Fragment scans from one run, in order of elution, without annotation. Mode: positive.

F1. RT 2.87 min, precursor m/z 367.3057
119.0779:16 131.0386:16 150.0966:17 155.0673:16 161.1061:20 161.1288:33 165.0929:17 166.1248:17 173.1263:16 183.1368:16 189.1194:16 194.1286:19 211.0700:16 223.0845:19 227.0928:16 253.1403:17 276.8599:18 287.0124:18 287.1675:19 289.1805:16 291.1294:16 292.1589:16 310.0026:19 328.1589:16 347.1136:17 347.1877:25 350.1599:17 365.1909:100

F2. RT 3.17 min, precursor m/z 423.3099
91.0551:29 103.0534:31 107.0462:38 111.9765:27 151.0374:59 167.0828:40 179.0750:35 191.0629:38 191.0798:43 193.1058:30 273.1205:28 291.1147:34 319.1497:51 320.1492:28 321.1578:29 333.0176:28 339.1015:28 343.1526:35 344.2135:30 359.2546:31 371.1825:36 373.1988:35 377.1536:73 389.1897:100 390.1960:38 391.2074:40 406.1915:33 421.2097:33

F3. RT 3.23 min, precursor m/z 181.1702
95.0450:26 96.0544:25 101.0031:100 102.9948:23 107.0826:87 109.0980:27 112.0311:24 119.0518:24 122.0666:28 133.0001:22 133.0735:22 135.1133:61 136.1205:23 138.1102:22 139.0794:44 141.9977:23 143.8483:23 145.0962:22 146.1026:23 147.0783:43 156.1369:26 159.0107:28 160.0619:28 161.0984:24 162.9708:25 163.1120:39 163.9368:23 165.0928:30

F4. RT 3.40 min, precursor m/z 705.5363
109.0317:3 120.0898:3 157.0310:3 203.1049:4 205.0826:5 207.0980:31 207.1432:4 208.1019:3 239.1201:3 247.1355:13 261.1455:10 262.1458:4 275.2073:5 276.0926:3 277.1043:5 295.9122:3 301.1418:4 309.1389:3 310.1431:3 311.1191:3 319.1532:17 320.1591:6 331.1884:4 363.1381:5 363.1648:3 365.1943:100 366.1937:24 367.1928:4

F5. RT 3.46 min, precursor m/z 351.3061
119.0586:5 135.0397:7 145.0635:5 163.0748:6 164.0851:10 193.1207:100 194.1241:9 205.0799:10 207.0947:9 217.1176:8 219.1343:8 223.1281:5 234.1172:4 235.1292:8 247.1356:11 247.1661:14 248.1352:5 249.1623:5 277.1784:4 305.1718:38 307.1233:5 315.1945:5 317.2083:10 319.1836:6 333.2047:9 335.2097:4 341.0761:4 349.1973:51

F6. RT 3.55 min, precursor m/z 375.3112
105.0713:54 137.1001:46 175.0750:61 177.0866:76 183.0783:50 185.0867:62 187.0735:44 188.0763:46 191.0675:100 195.1183:45 205.0782:56 217.1219:49 219.0990:60 221.1141:52 232.1390:48 239.1238:50 261.0809:47 270.1553:46 287.1223:71 288.1605:47 299.1562:64 303.1512:53 329.1738:91 330.1779:48 339.1988:68 346.2036:46 357.2029:69 373.1933:89

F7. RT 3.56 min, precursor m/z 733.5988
102.9690:9 159.0525:10 161.0587:10 199.0711:12 205.0810:9 231.0931:14 235.1275:26 245.1096:9 247.1242:13 257.1107:20 264.8732:9 283.1334:15 285.1382:13 287.1163:10 317.1349:9 344.1704:11 347.1825:8 355.1773:16 365.1922:29 366.1980:9 367.2066:63 368.1992:16 380.1964:10 387.1592:12 389.1916:100 390.1967:33 391.2114:11 394.1964:9

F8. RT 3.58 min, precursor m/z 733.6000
167.0012:10 191.0708:15 203.1453:11 203.1793:11 207.1021:11 211.0477:9 221.1201:10 235.1266:19 240.0879:10 257.1165:30 258.1167:10 263.1599:11 306.1136:10 311.1155:11 315.2210:9 321.1908:9 325.1377:11 367.2080:37 369.1688:10 377.2305:15 385.1474:9 389.1923:100 390.1906:13 391.2081:20 391.2537:11 410.1768:9 423.0749:10 451.2013:11

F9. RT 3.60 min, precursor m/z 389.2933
145.0301:13 151.0360:33 160.0841:15 177.0836:14 179.0688:13 189.0812:15 191.0676:42 193.0851:17 199.0741:10 231.0990:31 233.1082:13 245.1140:17 246.1152:10 247.1300:100 248.1284:13 257.1129:25 267.1430:18 285.1421:31 287.1621:14 303.1274:11 325.1388:11 343.1479:55 344.0485:10 344.1645:16 345.1641:17 355.1862:36 373.1955:11 387.2480:16

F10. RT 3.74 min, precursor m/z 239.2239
96.9988:55 98.0658:52 111.0395:71 118.0836:68 126.1005:49 144.0897:59 154.0805:59 155.1072:77 161.1038:62 163.1127:54 165.0318:56 173.0926:50 181.0991:57 185.0809:63 187.1084:56 189.0950:65 193.1191:56 197.0989:52 202.1222:68 203.1078:55 207.0750:56 211.1512:54 213.9099:49 220.0438:62 220.1412:59 223.1270:67 237.1193:56 237.1662:100

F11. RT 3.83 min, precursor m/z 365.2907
147.1114:10 149.0562:12 178.0968:12 189.1328:12 191.1051:14 192.1079:16 194.1272:25 201.0510:12 205.0880:19 205.1540:10 207.0976:55 221.1136:33 224.1797:11 235.1399:10 245.1069:10 250.0584:11 250.1180:10 259.1187:10 261.1402:14 261.1835:13 264.1631:15 265.1031:16 289.1463:10 289.1869:18 319.1498:100 320.1522:23 321.1536:14 363.2209:13

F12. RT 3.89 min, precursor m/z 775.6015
139.0114:12 152.9309:12 154.9973:10 169.0220:10 191.0442:10 195.0973:15 203.0217:10 227.0542:9 233.0506:9 245.0863:10 270.1299:10 279.0998:11 287.0720:11 293.1415:12 343.1129:13 344.9655:10 353.1585:10 365.1935:18 387.1736:10 389.1577:14 391.2112:22 408.1772:10 409.2231:10 425.2146:12 437.1922:100 438.1956:40 579.2045:11 771.5139:11

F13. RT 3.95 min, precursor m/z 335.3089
91.0558:44 105.0723:31 125.0583:39 131.0863:37 135.0817:63 143.0848:31 163.0759:31 165.1302:37 169.1093:37 175.1443:32 181.0891:31 185.1189:40 194.1254:33 197.1281:34 199.1418:31 204.1597:39 221.1562:32 227.1841:32 247.1723:41 275.2086:32 287.2077:39 293.2089:33 301.2204:96 319.2242:32 332.9319:34 333.0735:35 333.2049:100 335.3104:40

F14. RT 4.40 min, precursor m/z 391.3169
109.0680:35 117.0296:31 129.8535:32 135.0407:31 150.0642:30 151.0347:34 165.0549:57 193.0452:49 195.1241:32 207.0999:30 217.1213:68 223.0578:36 262.1503:51 275.1632:40 287.1628:34 288.1536:36 297.8874:42 315.1956:32 323.1566:34 329.1718:32 345.1701:100 347.1754:41 347.9598:31 357.2004:66 358.1945:49 359.2207:85 360.2400:61 389.1861:52

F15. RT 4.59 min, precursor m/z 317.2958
84.9570:15 95.0810:22 107.0534:20 107.0884:17 117.0661:14 119.0767:16 121.9665:16 158.1190:16 164.0882:17 165.0888:16 165.1297:15 175.1516:14 189.1203:14 195.8306:21 201.0465:14 202.0408:17 211.1113:16 212.0490:14 239.0960:15 247.0869:17 247.1464:18 273.1833:41 273.2176:31 277.2097:15 281.2439:14 299.2024:65 315.1430:17 315.2251:100

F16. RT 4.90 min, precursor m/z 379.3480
110.0334:9 126.9699:9 161.1351:9 183.0708:9 195.1299:8 208.1330:9 220.1480:9 223.1285:24 235.1302:14 235.1654:8 236.1367:13 237.1466:11 291.1935:22 292.2007:100 293.2084:41 294.1631:12 309.1981:11 316.7380:9 324.1940:13 331.1839:12 333.2185:9 341.1425:19 345.3079:9 355.2128:11 359.1460:12 361.2464:9 365.2843:9 377.2282:31

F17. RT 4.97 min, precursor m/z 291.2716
105.0674:24 117.0741:29 121.1017:18 131.0866:45 133.1009:45 135.1256:18 147.0774:18 147.1195:18 149.0937:23 155.0886:26 159.1134:19 160.1337:41 161.1353:19 167.1161:20 173.1264:20 199.1459:20 209.1161:26 209.1567:29 210.1590:25 217.1623:23 219.1737:20 221.1531:19 227.1679:31 233.1515:21 235.1710:34 239.1873:23 257.1861:21 275.2003:100

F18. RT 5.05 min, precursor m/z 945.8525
211.0660:23 229.0758:16 241.0737:25 251.0950:31 269.1107:31 289.1109:14 291.1284:31 292.1263:15 309.1383:38 331.1570:68 332.1584:25 347.1617:15 349.1663:100 350.1703:30 355.1808:35 367.1756:29 371.1526:15 377.1751:20 395.1666:23 423.2026:15 503.2859:15 504.2712:14 541.2717:20 635.3710:23 639.3795:22 641.3949:20 659.3861:20 663.3786:17

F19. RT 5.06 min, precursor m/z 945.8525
211.0635:24 217.0722:18 229.0773:26 241.0700:26 251.0943:19 269.1058:18 291.1236:47 307.1638:24 313.1655:23 325.1633:22 331.1565:97 332.1598:24 337.1762:29 343.1730:33 349.1689:100 355.1907:33 365.1602:19 367.1763:43 377.1677:20 395.1648:17 435.2086:18 503.2675:24 617.3608:20 635.3826:18 636.3887:19 639.3848:20 641.3737:19 663.3829:27

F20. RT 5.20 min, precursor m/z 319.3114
99.0820:58 105.0291:65 129.0791:88 135.1136:58 141.0685:62 143.0812:70 143.0986:83 155.1054:100 159.0780:67 169.1035:68 170.1037:64 175.1437:65 175.1621:58 176.9733:59 185.1336:61 195.1101:67 197.1274:65 200.0631:59 219.0861:58 251.2136:62 254.1899:72 255.1266:77 256.3006:59 258.2776:74 273.1847:62 275.2043:59 285.2090:71 317.2035:94

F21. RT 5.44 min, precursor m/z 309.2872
111.8913:3 123.1125:3 131.0740:3 149.0600:4 152.9917:3 161.0618:3 165.0557:3 177.1694:3 179.0666:100 180.0685:10 207.0973:3 216.1015:3 221.1528:3 222.0977:3 222.1244:3 230.9705:3 235.1287:3 235.1634:3 237.1283:3 239.0963:3 243.1467:3 253.1793:3 284.1285:3 289.1747:3 291.1940:4 293.1401:3 307.1895:3 307.2666:4

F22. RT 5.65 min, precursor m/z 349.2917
151.0298:55 151.0762:69 153.1228:53 157.1049:55 160.1244:71 161.9828:64 163.1473:64 174.8840:49 197.1004:74 205.1505:49 209.1395:53 218.0253:52 241.1413:66 243.2220:48 249.1441:63 276.1142:59 284.0692:62 286.0882:62 329.2034:56 331.1739:49 331.2654:45 333.1756:95 333.8842:53 334.2478:48 347.1267:48 347.2284:84 347.2558:100

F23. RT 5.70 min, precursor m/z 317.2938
105.0746:31 117.0673:28 134.1033:39 147.1067:30 157.0975:33 171.0064:33 174.0957:35 177.1172:35 193.1706:35 198.8952:28 199.1451:31 202.1240:31 209.9462:39 213.1584:29 218.0725:30 239.1835:44 241.9052:49 250.2321:30 265.1918:29 273.1962:35 279.1113:37 279.2276:33 295.1616:29 297.1339:28 315.1629:69 315.1919:51 315.2311:100 317.2960:28

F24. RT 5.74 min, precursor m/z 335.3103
135.0800:5 151.0777:3 159.0712:3 179.1062:8 205.1234:3 206.1270:18 208.1371:4 219.1327:4 221.1505:5 229.1501:5 234.1275:6 234.1629:4 237.1450:10 247.1317:8 247.1657:4 248.1751:35 249.1780:15 250.1450:3 259.2059:5 277.1755:8 277.2142:8 278.1790:3 280.1633:4 289.1765:100 290.1800:14 291.1865:5 294.2369:3 317.2061:25

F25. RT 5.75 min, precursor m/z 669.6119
103.9841:3 145.0158:6 160.1143:3 187.1099:4 201.0840:6 217.1213:4 248.1651:6 255.1020:4 259.1302:3 270.1547:8 271.1655:4 305.2480:3 311.1616:15 312.1601:9 312.6727:3 331.2099:3 335.2119:11 339.1892:18 340.1971:4 357.2020:100 358.2079:21 359.2135:16 360.2227:4 365.1446:3 374.1857:3 377.2347:3 407.8149:4 415.1727:4

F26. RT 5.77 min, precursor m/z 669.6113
145.0205:4 159.0423:5 161.0181:2 201.0835:3 241.1171:3 259.1331:3 269.1409:3 270.1564:5 271.1248:2 272.1447:2 297.1317:2 299.1498:3 302.1446:2 311.1598:18 312.1586:4 313.1817:3 314.1778:2 329.1412:2 335.2185:8 336.2238:3 339.1890:9 340.1992:3 357.2010:100 358.2027:23 359.2179:17 369.1556:2 376.2502:2 391.1770:2

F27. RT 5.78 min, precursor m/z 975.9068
270.1597:6 293.1412:60 294.1447:10 299.1579:7 311.1532:49 312.1533:11 315.1578:7 333.1745:71 334.1767:19 335.1815:9 339.1931:9 351.1849:83 352.1855:14 353.1902:7 357.2012:35 358.2034:7 367.1821:8 369.1928:35 370.1991:16 575.3576:6 587.3607:9 588.3708:7 645.3923:8 646.4108:8 663.4149:100 664.4177:26 665.4255:8 669.4297:14

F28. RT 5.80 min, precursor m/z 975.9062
271.1137:6 291.1287:6 293.1443:62 294.1445:30 299.1601:10 309.1392:7 311.1530:59 312.1564:17 315.1671:11 333.1750:84 334.1783:15 335.1835:8 339.1889:11 349.1659:6 351.1841:93 352.1893:18 357.1996:56 367.1857:17 369.1965:28 370.2018:10 545.3369:6 547.3363:6 587.3505:10 645.4005:9 663.4138:100 664.4202:40 665.4169:16 669.4313:17

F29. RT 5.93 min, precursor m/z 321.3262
105.0706:24 121.1000:40 131.0809:26 147.1165:25 159.1179:33 160.1331:26 161.1309:23 171.1128:27 175.1213:27 177.1281:33 179.1437:24 203.1432:28 208.1111:29 229.1641:41 241.2036:40 248.1657:24 260.1039:29 261.1896:34 263.1839:24 276.2040:27 277.2334:28 283.2066:54 289.2238:28 300.2049:24 301.2130:76 303.2357:37 319.1415:31 319.2260:100

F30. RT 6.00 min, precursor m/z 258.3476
117.1016:27 123.1152:22 133.1079:24 137.8460:22 139.1174:26 180.9782:22 183.0828:20 188.1027:21 189.9794:30 201.0455:20 218.9114:21 219.0986:24 229.0771:21 240.2754:27 256.2608:64 256.2985:100

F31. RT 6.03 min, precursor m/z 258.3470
110.9767:13 123.1088:16 125.0993:17 125.9687:18 128.0608:15 143.0859:14 175.9708:16 177.1606:16 181.0509:18 185.0268:17 190.8172:18 190.9519:21 195.8884:22 206.0419:24 209.1034:19 213.9272:15 215.2008:16 222.1177:16 227.0824:18 241.1521:16 256.2698:29 256.2994:100

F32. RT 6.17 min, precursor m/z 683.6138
172.0527:85 180.1102:82 189.0956:100 209.0407:75 243.1218:76 336.1232:95 338.2533:78 341.1981:73 343.2306:69 351.1413:71 352.9818:76 359.2259:71 361.2382:65 364.2057:73 381.1826:89 412.2991:76 479.2130:65 480.9220:75 481.2231:87 541.1857:65 547.1884:67 559.1071:67 597.3442:71 620.2006:73 622.0651:69 622.9637:85 665.9832:84 681.2272:67

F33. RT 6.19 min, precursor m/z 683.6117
143.0291:65 156.9841:84 226.9570:64 243.1093:74 245.1018:86 263.1630:71 283.1434:76 287.1517:72 299.2561:69 301.2074:65 309.1986:62 319.0902:84 322.1435:60 333.0550:62 333.2184:78 346.8295:60 371.1914:69 405.2430:69 411.2290:100 414.2779:69 426.0470:60 430.1679:72 459.9068:67 547.1509:71 550.3250:64 577.9454:69 622.7698:71 642.3507:72

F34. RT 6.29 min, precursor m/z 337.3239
137.0636:4 149.0924:100 150.0962:14 151.0718:5 153.0524:5 165.0893:6 167.1017:7 191.1391:4 193.1157:5 194.1277:32 195.1313:5 208.1451:6 209.1141:10 217.1577:7 222.1561:5 223.1299:19 235.1328:37 236.1337:8 237.1400:5 249.1467:11 250.1510:6 263.1573:8 264.1641:5 280.2296:6 319.2208:35 320.2294:7 335.1927:8 335.2182:9

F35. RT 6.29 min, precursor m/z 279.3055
99.0753:5 113.0044:7 121.0249:12 123.0802:6 124.1154:6 125.0971:6 129.0897:8 131.0913:7 137.0949:5 147.1178:6 149.0227:100 150.0267:11 151.1087:5 161.1313:16 164.1462:6 165.1258:9 173.1346:6 181.1662:6 181.1899:7 205.0834:13 205.1206:6 207.1737:11 221.1992:5 241.1090:5 245.2250:9 246.2337:12 263.2379:13 264.2362:9

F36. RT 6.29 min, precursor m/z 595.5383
105.9807:38 127.1462:37 140.0841:59 142.9456:34 181.9517:38 202.9577:36 209.0259:34 223.0975:38 243.1214:100 245.1514:45 257.1031:68 275.1548:38 279.2360:37 285.1385:39 295.8954:46 296.1111:43 296.2309:36 319.1040:42 321.2048:40 335.1898:55 361.1434:37 368.3213:42 377.3418:42 421.1446:38 460.7599:52 510.2649:44 575.7797:38 593.3088:36

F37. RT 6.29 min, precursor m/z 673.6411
116.9933:7 136.0768:6 173.0566:12 175.0300:6 187.0751:7 191.0648:7 211.1080:7 216.1106:6 231.0939:7 235.1678:9 245.1152:7 254.1137:7 267.1281:7 337.2326:16 338.2607:8 341.2025:19 342.2040:12 358.7275:7 359.2141:100 360.2188:20 361.2324:18 361.2591:12 363.2032:7 363.2374:6 366.0071:7 381.2012:8 507.8386:8 594.2736:9

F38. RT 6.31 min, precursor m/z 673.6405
133.0673:9 163.0822:10 173.0245:10 173.0516:8 215.1104:12 233.1156:8 233.1642:9 235.1393:9 236.1267:9 245.1155:14 246.1186:8 257.1096:23 264.0249:10 271.1232:8 275.1085:8 291.1841:8 320.0392:9 341.1983:8 349.1225:8 359.2193:100 360.2149:21 361.2296:24 362.2443:8 377.1860:8 385.0995:9 393.2205:8 473.2415:8 625.3630:8

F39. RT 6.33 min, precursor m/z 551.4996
74.0687:80 142.0617:67 155.0687:84 172.0702:62 183.0963:50 188.0641:53 215.0807:54 215.1040:71 217.1047:79 235.1213:57 247.0641:49 287.1436:100 297.0731:51 337.2314:51 344.1614:53 353.2044:47 353.2605:54 369.1493:61 371.0824:50 371.2242:53 413.4817:50 448.4392:59 450.7680:64 465.2460:88 518.1523:47 528.5027:54 535.3632:51 549.2139:50

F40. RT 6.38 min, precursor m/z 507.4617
155.1151:40 174.0018:40 184.0939:49 197.9682:44 199.0896:40 208.1461:60 216.0887:42 224.0132:42 227.1180:62 228.1206:57 228.1447:42 230.1174:41 243.1261:92 289.1466:46 291.0003:38 303.1950:40 307.1191:45 341.2481:55 381.1940:43 382.2693:44 397.1870:41 403.2332:53 411.3000:43 421.2246:51 461.3286:42 465.1469:38 491.2769:47 505.3340:100

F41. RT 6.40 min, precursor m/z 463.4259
141.0722:53 146.0570:57 149.1608:69 151.9733:53 155.0747:74 159.0718:49 168.0460:71 174.1304:51 178.1468:60 189.0975:68 199.1038:71 248.1632:62 279.0492:78 321.0111:57 333.2134:51 337.1548:93 356.2287:53 377.1843:100 378.1994:59 426.7643:53 447.2057:51 449.3360:63

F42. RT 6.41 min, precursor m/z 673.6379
166.0607:9 176.9405:10 177.1222:10 188.0806:12 195.1064:9 217.0725:10 225.1015:14 231.0964:9 233.2003:9 262.1945:9 275.1651:12 319.2027:9 326.9705:10 337.2290:27 338.2369:9 341.2100:16 357.1989:25 359.2176:100 360.2189:30 361.2303:27 362.2312:16 364.2175:9 396.2438:9 399.1841:9 492.2299:9 508.3037:10 659.3781:12 670.3828:13

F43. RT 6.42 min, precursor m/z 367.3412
110.1041:5 177.1237:10 179.1308:5 189.0975:5 195.1363:4 207.1002:100 207.1378:6 208.1032:19 214.0324:5 227.1259:6 232.1229:4 277.1844:6 286.3115:6 292.2336:5 299.0209:5 299.0587:5 305.2082:5 319.2247:29 320.2260:6 325.1351:5 333.1444:5 343.0293:5 350.1636:9 354.2037:6 364.2232:7 365.1437:16 365.2244:30 365.2658:9

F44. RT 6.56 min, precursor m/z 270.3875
100.9952:71 111.0454:71 115.0052:59 133.0917:80 142.9974:66 153.0863:76 159.0717:66 175.1503:66 193.1931:97 211.0667:75 212.0564:64 224.2213:71 225.0116:75 228.0301:69 229.0709:100 230.1140:61 235.2156:63 241.0771:76 242.1472:59 245.0551:75 254.2776:71

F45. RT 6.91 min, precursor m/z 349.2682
163.1105:19 181.1191:27 191.1403:35 208.0963:32 215.1031:27 215.1732:25 217.1272:30 232.2947:29 235.1275:100 236.1314:32 249.1506:25 264.9328:41 269.8521:32 309.1985:17 310.2120:26 333.3022:39 347.1203:28 347.1759:25 347.2496:49 349.2664:26

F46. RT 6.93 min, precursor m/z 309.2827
97.1015:75 109.0929:87 111.1160:72 135.1139:70 157.1246:100 159.1087:66 176.0172:81 181.1033:87 185.1257:74 221.1544:85 225.1157:79 235.1329:81 243.9336:96 270.3168:87 279.0287:77 289.2612:74 290.8834:94 307.1973:62 307.2570:98

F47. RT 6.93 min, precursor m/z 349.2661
160.1293:41 181.0845:52 194.1201:38 211.1211:44 216.9223:45 221.1065:43 230.8930:42 235.1264:82 265.1436:41 282.8974:45 304.8147:44 309.2046:100 310.2080:52 318.6729:51 333.2313:42 347.1837:44

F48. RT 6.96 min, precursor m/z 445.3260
133.9967:5 149.0212:4 170.1743:5 215.0652:4 221.1122:7 226.9491:6 235.0320:5 242.1311:4 249.0876:4 309.2000:5 310.2120:4 340.1428:100 341.1501:18 341.2002:7 342.1486:15 361.2478:6 374.0969:4 377.2399:5 402.3104:5 429.2518:3 443.2911:5 443.3378:8

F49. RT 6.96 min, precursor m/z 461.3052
113.9802:5 143.0846:5 199.0914:6 219.0459:4 231.0077:6 232.8500:5 233.1476:4 283.2017:5 288.9327:6 299.1577:7 338.9174:7 347.1313:6 356.1173:100 357.1195:40 357.1645:5 358.1169:9 359.1140:4 359.2651:4 360.8584:4 413.1902:5 422.3445:4 458.0505:5 461.3096:6

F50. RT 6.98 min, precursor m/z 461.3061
111.1138:3 130.0396:4 133.1047:4 199.0663:5 218.0755:4 219.0903:7 220.1430:3 226.9554:4 229.1096:4 258.9659:3 267.2244:3 287.1534:3 289.1732:3 291.2238:3 307.0001:3 325.8952:4 339.1388:3 339.1742:3 340.1446:3 356.1159:100 357.1213:39 357.1792:3 358.1172:7 367.1755:3 414.7979:4 417.2084:4 428.2066:11 429.2177:6

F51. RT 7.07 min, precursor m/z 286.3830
111.1159:17 120.0886:20 144.1386:15 161.8763:15 181.0523:15 201.0757:19 203.1378:19 220.9348:30 233.7406:20 238.9590:17 241.0273:19 244.2630:24 247.1604:16 265.8924:19 268.1651:16 284.1704:18 284.3252:100 284.7682:13

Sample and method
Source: Cyanobacteria
Instrument: maXis
Preparation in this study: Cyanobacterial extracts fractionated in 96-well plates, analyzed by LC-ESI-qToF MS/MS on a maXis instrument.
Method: LC-ESI-qToF MS/MS, maXis
Title: Cyanobacteria
MassIVE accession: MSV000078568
